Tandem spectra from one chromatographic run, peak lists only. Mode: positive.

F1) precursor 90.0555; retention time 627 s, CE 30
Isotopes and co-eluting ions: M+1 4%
[58.066] 104
[70.066] 40
[72.081] 275
[81.888] 40
[90.055] 999

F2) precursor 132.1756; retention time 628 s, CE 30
[87.056] 42
[90.056] 999
[114.066] 26

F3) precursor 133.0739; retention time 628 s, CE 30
[87.056] 22
[88.059] 33
[90.056] 539
[91.059] 999
[115.070] 39
[116.054] 23
[133.074] 227

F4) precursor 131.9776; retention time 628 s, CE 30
[87.056] 42
[90.056] 999
[114.067] 28

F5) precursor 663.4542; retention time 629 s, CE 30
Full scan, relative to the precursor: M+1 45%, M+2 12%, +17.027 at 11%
[57.071] 27
[383.141] 73
[439.203] 409
[495.266] 999
[551.329] 136

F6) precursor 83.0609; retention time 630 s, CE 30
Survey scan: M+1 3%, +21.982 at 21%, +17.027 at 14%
[55.030] 7
[56.050] 42
[83.061] 999

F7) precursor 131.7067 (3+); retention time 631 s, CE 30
[87.056] 40
[90.055] 999
[114.066] 24
[115.051] 20

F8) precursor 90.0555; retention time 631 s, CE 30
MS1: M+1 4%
[57.058] 37
[58.066] 158
[66.920] 41
[70.066] 79
[72.081] 963
[73.089] 46
[90.055] 999

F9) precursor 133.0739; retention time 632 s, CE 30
[88.059] 29
[90.055] 511
[91.059] 999
[115.070] 25
[116.054] 31
[133.074] 193

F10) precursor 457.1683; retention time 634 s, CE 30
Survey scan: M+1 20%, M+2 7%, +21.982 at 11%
[58.066] 26
[184.090] 999
[185.098] 161
[186.106] 26
[199.114] 59
[230.096] 32
[242.096] 27
[251.042] 40
[310.115] 459
[326.110] 373
[339.021] 93
[354.105] 22
[370.100] 38
[398.095] 35

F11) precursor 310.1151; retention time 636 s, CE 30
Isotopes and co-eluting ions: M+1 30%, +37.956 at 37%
[184.090] 999
[185.098] 91
[251.042] 46
[310.115] 165

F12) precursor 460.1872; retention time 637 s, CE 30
[60.082] 107
[119.086] 97
[127.033] 162
[128.036] 51
[135.081] 35
[180.088] 145
[181.092] 50
[184.090] 174
[185.094] 106
[186.086] 142
[186.106] 648
[187.090] 73
[187.110] 422
[194.103] 32
[230.096] 999
[231.100] 808
[312.110] 50
[313.114] 132
[313.140] 348
[328.105] 40
[329.109] 109
[331.152] 24
[342.020] 25

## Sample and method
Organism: Mus musculus
Mass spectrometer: Thermo Q Exactive HF-X Orbitrap
Study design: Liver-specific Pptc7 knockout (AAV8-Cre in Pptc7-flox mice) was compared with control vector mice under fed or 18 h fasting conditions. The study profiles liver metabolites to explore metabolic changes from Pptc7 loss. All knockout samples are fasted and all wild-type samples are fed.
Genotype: wild type
Material: Liver
Method: HILIC positive mode
Extract: acetonitrile/methanol/water 4/4/2
Treatment: fed (control)
Dataset: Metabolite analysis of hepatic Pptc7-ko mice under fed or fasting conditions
